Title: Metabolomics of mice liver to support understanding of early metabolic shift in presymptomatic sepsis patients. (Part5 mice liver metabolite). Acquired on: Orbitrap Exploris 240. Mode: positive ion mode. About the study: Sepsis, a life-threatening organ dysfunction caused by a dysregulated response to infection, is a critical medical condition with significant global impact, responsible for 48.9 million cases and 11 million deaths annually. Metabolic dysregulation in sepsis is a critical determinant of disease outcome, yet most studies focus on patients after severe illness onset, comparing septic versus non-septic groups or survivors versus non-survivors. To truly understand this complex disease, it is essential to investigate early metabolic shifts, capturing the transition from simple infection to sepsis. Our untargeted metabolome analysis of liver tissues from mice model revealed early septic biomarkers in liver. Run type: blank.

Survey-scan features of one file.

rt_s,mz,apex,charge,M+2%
329,350.326,1.7e4,-,-
330,133.962,2.5e4,-,-
331,519.916,5.9e4,-,-
331,122.009,4.3e4,-,-
331,277.201,4.0e4,-,-
331,267.232,3.0e4,-,-
331,163.112,2.8e4,-,-
331,172.097,2.4e4,-,-
331,138.093,2.4e5,-,-
331,109.092,2.1e5,-,-
331,812.353,2.0e5,-,-
331,446.182,1.6e5,-,-
331,291.064,1.5e5,-,-
331,974.487,1.3e5,-,-
331,423.167,1.2e5,-,-
331,129.128,1.2e5,-,-
331,110.098,9.7e4,-,-
331,258.089,8.5e4,-,-
331,212.092,7.6e4,-,-
331,218.100,6.5e4,-,-
331,569.097,6.2e4,-,-
331,272.066,4.9e4,-,-
331,145.967,3.9e4,-,-
331,217.100,3.5e4,-,-
331,279.093,3.1e4,-,-
331,200.184,2.8e4,-,-
332,175.134,2.8e5,-,-
332,172.124,1.4e5,-,-
332,296.043,1.2e5,-,-
332,400.178,1.1e5,-,-
332,195.112,1.1e5,-,-
332,136.081,1.0e5,-,-
332,113.087,1.0e5,-,-
332,155.097,8.8e4,-,-
332,391.996,8.8e4,-,-
332,273.055,8.7e4,-,-
332,315.064,7.5e4,-,-
332,230.183,6.4e4,-,-
332,305.080,5.7e4,-,-
332,405.004,5.2e4,-,-
332,264.033,5.0e4,-,-
332,182.009,2.9e4,-,-
332,503.944,2.6e4,-,-
332,97.101,2.6e4,-,-
333,441.973,5.7e4,-,-
333,406.012,5.5e4,-,-
333,391.013,4.1e4,-,-
333,420.319,2.8e4,-,-
333,219.174,2.1e4,-,-
333,265.079,1.2e5,-,-
333,127.050,4.6e4,-,-
334,231.084,6.1e4,-,-
334,191.091,3.8e4,-,-
334,169.134,2.7e4,-,-
334,90.948,2.5e4,-,-
334,240.144,2.2e4,-,-
335,208.133,2.7e5,1,-
335,209.102,2.3e5,1,-
335,163.096,7.4e4,-,-
335,300.290,2.9e4,-,-
335,103.039,2.8e4,-,-
335,247.115,6.8e4,-,-
335,90.971,3.5e4,-,-
335,133.966,1.8e4,-,-
336,177.993,2.4e4,-,-
336,279.159,1.8e4,-,-
337,171.169,2.0e4,-,-
337,328.321,1.9e4,-,-
337,466.818,1.9e4,-,-
337,173.079,1.7e4,-,-
338,222.149,2.4e5,1,-
338,241.154,5.1e4,-,-
338,270.279,1.9e4,-,-
338,264.159,1.4e5,-,-
338,363.790,4.4e4,-,-
338,89.079,2.1e4,-,-
338,158.974,1.9e4,-,-
338,521.773,1.8e4,-,-
338,138.055,1.7e4,-,-
338,129.102,1.7e4,-,-
339,485.811,5.6e4,-,-
339,517.778,4.9e4,-,-
339,470.812,3.4e4,-,-
339,481.817,3.1e4,-,-
339,233.102,2.4e4,-,-
339,119.086,2.1e4,-,-
339,488.822,2.0e4,-,-
339,462.825,2.0e4,-,-
339,151.985,1.8e4,-,-
340,263.889,1.4e5,-,-
340,136.112,8.2e4,-,-
340,484.828,6.4e4,-,-
340,431.819,5.4e4,-,-
340,181.987,5.0e4,-,-
340,128.143,4.5e4,-,-
340,167.972,2.8e4,-,-
340,264.873,1.8e5,-,-
340,302.196,1.2e5,-,-
340,464.723,4.7e4,-,-
340,135.102,2.9e4,-,-
